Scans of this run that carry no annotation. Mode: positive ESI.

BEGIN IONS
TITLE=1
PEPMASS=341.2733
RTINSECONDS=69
123.991 289
137.068 414
151.043 858
152.115 417
167.025 592
197.041 266
199.210 296
258.897 498
265.122 721
267.085 294
282.216 645
282.929 638
285.168 805
293.929 262
296.334 340
298.865 358
300.865 386
304.334 304
311.219 361
312.139 370
319.725 579
322.062 999
323.208 463
325.242 421
326.022 271
326.286 278
327.959 288
330.241 348
END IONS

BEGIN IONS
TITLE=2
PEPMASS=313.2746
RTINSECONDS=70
109.097 999
110.930 299
112.928 300
123.067 912
124.983 366
149.081 390
161.209 526
173.147 286
197.078 334
201.928 339
223.085 296
238.209 289
238.805 398
256.085 386
257.259 355
268.003 356
269.233 337
277.272 376
279.022 298
293.060 331
293.367 456
294.014 939
294.709 356
295.110 892
295.838 521
296.967 343
297.255 336
297.678 837
END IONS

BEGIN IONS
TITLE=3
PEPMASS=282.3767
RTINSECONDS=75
111.102 92
121.105 71
123.113 118
125.137 42
128.126 44
135.075 73
137.099 100
142.108 42
149.099 121
163.175 241
167.034 99
176.982 49
184.085 51
191.057 124
192.109 72
212.092 77
222.116 40
226.209 69
227.115 54
245.122 147
246.804 68
247.203 843
252.116 48
263.137 301
265.207 999
266.084 48
END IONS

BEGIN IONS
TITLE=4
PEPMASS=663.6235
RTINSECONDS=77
334.162 80
335.031 41
495.309 242
496.231 211
497.292 72
551.260 734
551.956 52
552.255 192
552.496 106
553.328 67
598.964 63
604.994 62
606.122 41
607.286 999
608.312 237
609.030 49
614.147 42
616.662 45
625.783 43
626.137 56
628.154 52
629.073 71
644.569 46
645.138 72
646.859 42
650.022 46
END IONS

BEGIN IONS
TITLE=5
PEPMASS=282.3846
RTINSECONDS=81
107.021 56
121.063 176
125.060 68
135.079 249
139.100 139
149.140 142
151.053 80
153.081 110
156.073 118
163.118 301
165.114 51
177.149 66
179.084 63
180.835 54
185.084 103
191.117 153
195.209 61
212.112 118
221.057 50
240.022 65
245.165 264
247.200 999
247.990 67
263.126 221
265.199 846
266.235 201
END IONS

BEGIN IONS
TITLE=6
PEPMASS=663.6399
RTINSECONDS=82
311.260 68
440.291 62
495.216 239
496.162 129
551.262 686
551.643 64
552.195 436
552.549 89
553.335 53
553.587 43
564.011 61
573.053 68
573.498 53
607.330 999
608.255 356
617.553 79
627.917 81
644.998 51
647.006 50
END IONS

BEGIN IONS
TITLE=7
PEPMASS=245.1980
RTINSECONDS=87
109.041 114
120.126 999
125.143 76
131.164 75
145.116 142
157.084 72
161.053 397
169.991 93
170.863 62
177.084 76
184.957 44
186.147 419
187.053 104
187.897 214
188.995 179
194.960 291
197.178 121
199.088 887
200.105 222
209.053 152
211.959 82
217.091 822
223.179 81
226.104 225
227.012 381
END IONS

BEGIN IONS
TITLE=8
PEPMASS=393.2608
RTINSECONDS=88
136.178 174
148.899 176
166.051 109
199.029 134
249.157 112
251.111 190
268.158 999
269.120 416
279.243 108
317.334 134
321.053 90
323.248 113
328.960 113
335.077 101
335.276 140
347.803 140
352.991 89
361.075 116
365.303 117
374.709 165
375.072 192
375.836 179
376.160 350
376.316 104
377.084 117
378.054 105
381.741 128
385.678 128
END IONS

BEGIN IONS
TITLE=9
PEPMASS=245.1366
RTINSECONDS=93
104.990 71
117.084 122
120.077 518
121.090 150
130.022 340
131.120 546
133.082 63
140.991 68
143.084 75
159.082 60
161.116 135
169.053 253
171.116 142
172.970 248
186.133 999
189.053 243
199.020 620
200.022 357
209.084 185
215.178 627
217.008 546
217.179 138
223.240 110
225.960 112
227.021 628
227.896 79
229.084 117
END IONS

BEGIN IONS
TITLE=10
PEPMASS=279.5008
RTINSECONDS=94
105.116 422
123.021 298
133.022 161
135.022 184
137.087 539
141.990 242
147.147 142
148.054 142
149.039 527
151.147 551
154.962 999
163.022 167
165.071 790
177.147 318
189.084 428
198.147 693
204.959 407
207.836 266
208.051 380
209.084 340
233.990 149
237.992 437
243.227 694
245.224 866
259.807 450
261.242 689
261.928 443
263.048 377
END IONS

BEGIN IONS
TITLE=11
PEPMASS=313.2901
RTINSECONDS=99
122.835 339
123.096 457
130.928 706
142.053 331
151.178 289
200.022 323
215.147 326
215.897 307
219.075 432
221.022 274
222.097 651
229.900 376
237.049 790
239.133 999
242.053 482
256.303 288
257.198 568
267.960 285
270.064 371
276.772 286
277.992 279
284.126 575
294.120 243
295.038 471
295.953 424
296.275 479
297.176 400
299.928 301
END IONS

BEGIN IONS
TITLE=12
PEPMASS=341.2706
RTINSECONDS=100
106.928 189
113.004 166
123.026 392
125.061 611
135.052 449
148.928 170
177.127 323
224.209 210
240.116 294
247.217 330
249.053 309
259.868 289
265.117 241
265.286 753
266.928 436
279.884 262
281.030 268
282.131 999
283.048 288
285.165 421
295.116 425
296.039 178
304.177 199
310.131 196
314.022 329
322.270 831
323.012 356
323.269 170
END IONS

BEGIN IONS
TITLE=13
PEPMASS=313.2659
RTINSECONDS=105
101.022 234
107.115 357
109.046 263
121.148 281
123.118 550
127.959 544
139.053 538
162.084 287
170.209 256
171.022 350
207.084 248
213.074 541
215.147 402
238.918 212
248.959 377
255.022 252
257.217 414
259.928 327
266.990 320
268.083 280
269.084 243
275.116 291
277.086 579
285.147 262
293.967 613
295.306 677
296.159 428
297.076 999
END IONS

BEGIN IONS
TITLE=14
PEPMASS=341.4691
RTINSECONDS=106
109.110 241
127.022 226
165.084 271
176.927 313
213.897 203
223.209 405
225.928 357
230.178 251
236.022 235
242.990 315
248.303 380
259.990 245
263.289 270
267.241 237
268.084 320
271.336 295
277.991 319
282.272 286
285.210 205
312.121 999
313.141 320
314.893 239
318.771 366
322.210 575
323.202 224
323.825 596
324.151 358
339.813 236
END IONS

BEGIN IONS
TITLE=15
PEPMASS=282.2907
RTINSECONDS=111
111.141 144
121.091 54
123.034 85
125.161 125
128.026 50
135.138 74
137.051 107
138.022 52
139.059 84
149.033 72
153.094 68
163.115 123
165.060 58
167.118 147
177.164 62
184.135 62
195.052 139
198.142 60
207.053 57
212.116 70
223.021 48
224.084 64
240.184 55
245.166 144
247.207 999
248.159 105
263.228 115
265.228 621
END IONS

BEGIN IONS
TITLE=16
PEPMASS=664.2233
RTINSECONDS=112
307.977 69
334.095 64
336.124 46
379.947 49
419.911 41
495.122 69
496.197 72
551.266 999
552.242 222
578.647 67
589.923 65
592.398 83
607.303 879
607.567 90
608.321 291
618.220 56
627.155 56
641.492 49
END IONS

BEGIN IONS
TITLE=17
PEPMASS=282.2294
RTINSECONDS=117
109.098 147
111.118 199
123.120 87
128.054 63
131.142 76
135.144 139
137.091 64
139.143 88
149.079 486
149.973 70
151.122 73
153.082 66
162.984 101
163.159 73
164.178 66
177.188 107
191.045 58
195.146 65
203.022 53
207.178 55
222.903 62
245.139 240
247.197 874
248.016 71
248.255 251
263.138 288
265.193 999
266.322 133
END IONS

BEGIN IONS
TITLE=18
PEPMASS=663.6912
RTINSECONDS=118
209.084 70
237.115 75
335.026 142
495.149 271
495.313 132
496.176 209
497.291 54
547.286 76
551.258 999
551.581 54
552.265 179
552.713 76
553.324 91
554.302 63
566.147 50
583.096 57
588.339 93
607.317 864
608.307 276
618.903 75
621.011 63
626.991 93
628.045 64
631.991 86
643.799 61
644.088 112
646.155 108
657.950 64
END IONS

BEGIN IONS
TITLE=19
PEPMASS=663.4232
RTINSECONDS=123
331.940 47
334.203 82
417.774 43
478.209 46
495.200 162
496.290 184
497.179 90
508.715 49
509.118 44
519.897 51
534.804 56
551.264 616
552.102 199
552.331 230
553.322 59
582.961 65
602.843 62
605.445 48
607.260 999
607.455 213
608.291 222
626.266 50
627.071 46
627.711 133
628.866 53
644.244 42
645.636 46
648.437 84
END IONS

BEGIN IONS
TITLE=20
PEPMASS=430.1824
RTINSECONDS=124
149.084 302
260.959 403
261.152 457
310.004 512
310.213 710
311.116 533
316.959 387
331.975 506
334.028 367
338.074 644
339.168 312
340.217 335
369.743 317
370.072 562
371.837 368
402.104 296
402.723 584
403.145 903
404.242 731
408.349 342
410.728 536
411.267 999
411.833 568
413.066 386
417.093 304
420.023 402
426.370 318
428.173 310
END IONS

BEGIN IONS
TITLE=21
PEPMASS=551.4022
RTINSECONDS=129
286.987 443
307.999 383
329.053 343
340.085 783
341.897 388
366.996 421
381.116 335
423.991 449
425.178 522
428.024 365
430.147 415
464.369 665
471.053 385
477.928 474
481.803 353
504.212 470
505.215 379
509.462 335
511.050 551
514.147 508
515.907 953
518.792 727
519.272 399
520.060 575
527.811 347
531.549 459
532.001 886
533.842 999
END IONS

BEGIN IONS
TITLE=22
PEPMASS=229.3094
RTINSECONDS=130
172.198 289
181.063 999
184.080 69
186.903 206
209.134 972
210.022 176
210.898 451
213.083 217
END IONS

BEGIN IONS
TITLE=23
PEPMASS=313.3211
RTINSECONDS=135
107.059 999
109.108 697
111.062 173
114.146 191
123.086 481
138.167 408
139.053 342
159.061 240
164.053 155
164.928 188
178.997 162
187.897 301
201.123 423
207.053 289
222.991 196
225.087 264
240.241 728
251.087 152
254.022 304
257.057 407
265.116 171
268.116 327
276.085 400
279.709 171
293.084 193
294.061 149
295.771 232
296.205 995
END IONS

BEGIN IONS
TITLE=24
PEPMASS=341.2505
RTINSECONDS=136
109.139 661
111.021 244
145.116 208
169.084 188
179.147 291
181.115 208
185.085 224
185.928 202
191.084 205
196.179 326
212.898 203
215.115 229
219.023 265
225.987 303
229.201 311
239.991 248
243.179 494
247.235 755
265.281 475
266.334 431
282.306 334
283.053 323
285.185 999
298.240 441
312.366 329
322.101 280
323.918 554
326.399 476
END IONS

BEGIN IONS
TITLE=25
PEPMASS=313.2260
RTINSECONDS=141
109.063 226
117.064 119
135.077 79
137.053 213
145.024 243
146.857 86
160.897 94
165.095 81
174.935 142
175.964 85
177.012 999
178.010 245
188.063 947
189.050 93
206.010 89
209.002 224
219.238 127
238.147 141
249.272 113
252.986 91
257.149 206
266.897 143
267.163 190
268.241 77
269.155 88
294.986 205
296.013 157
296.249 95
END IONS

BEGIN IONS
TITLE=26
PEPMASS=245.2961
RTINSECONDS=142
111.052 185
120.085 683
129.083 188
135.102 81
143.084 379
144.928 300
147.022 161
158.019 246
160.084 209
161.991 74
162.991 362
170.959 197
171.958 95
172.157 83
174.928 121
181.084 347
186.066 266
187.084 281
189.116 652
199.132 482
199.991 122
203.208 93
208.991 264
215.040 436
215.196 104
217.031 999
227.226 430
229.209 162
END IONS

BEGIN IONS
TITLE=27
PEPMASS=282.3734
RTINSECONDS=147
111.011 119
121.036 111
125.991 75
135.104 388
136.053 68
146.052 81
149.059 283
151.165 152
163.106 244
165.165 240
166.876 76
170.064 100
177.188 148
181.117 80
191.095 193
209.089 77
221.033 88
223.134 153
231.147 75
246.293 88
247.201 938
248.092 166
250.084 69
258.897 102
263.198 224
264.213 218
265.217 999
266.207 182
END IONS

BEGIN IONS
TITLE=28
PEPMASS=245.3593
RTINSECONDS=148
111.022 236
120.094 999
121.147 68
135.053 82
143.959 76
146.116 112
147.093 347
153.116 219
162.957 54
163.182 115
170.897 215
171.145 201
172.935 234
175.084 89
180.209 110
185.093 421
186.127 492
193.054 98
199.115 574
200.115 87
201.099 401
205.178 142
208.022 65
208.959 68
215.175 488
215.991 191
217.012 482
227.083 63
END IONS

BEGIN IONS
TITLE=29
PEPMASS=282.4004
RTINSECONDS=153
107.038 144
111.085 106
121.093 66
123.101 106
125.085 84
135.067 371
139.166 84
143.179 70
147.093 311
149.063 288
151.077 82
162.963 93
163.190 128
177.074 128
191.106 85
205.053 128
209.058 192
222.224 109
225.072 83
226.154 61
245.163 195
247.175 769
248.130 234
258.960 67
260.954 54
263.201 378
264.119 204
265.260 999
END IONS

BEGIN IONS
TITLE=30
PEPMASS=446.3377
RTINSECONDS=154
303.054 45
355.022 44
371.277 45
374.900 42
391.147 45
408.804 44
410.261 107
414.130 101
426.348 47
428.290 999
429.228 316
442.762 68
END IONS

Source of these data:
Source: Fungi
Mass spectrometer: amaZon X
Preparation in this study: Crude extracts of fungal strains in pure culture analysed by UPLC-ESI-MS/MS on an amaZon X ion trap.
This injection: material: crude extract of pure fungal culture; method: UPLC-ESI-MS/MS, amaZon X; setting: root endosphere isolate
Project: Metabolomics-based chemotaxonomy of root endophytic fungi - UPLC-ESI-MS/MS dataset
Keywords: Endophytes, Fungi
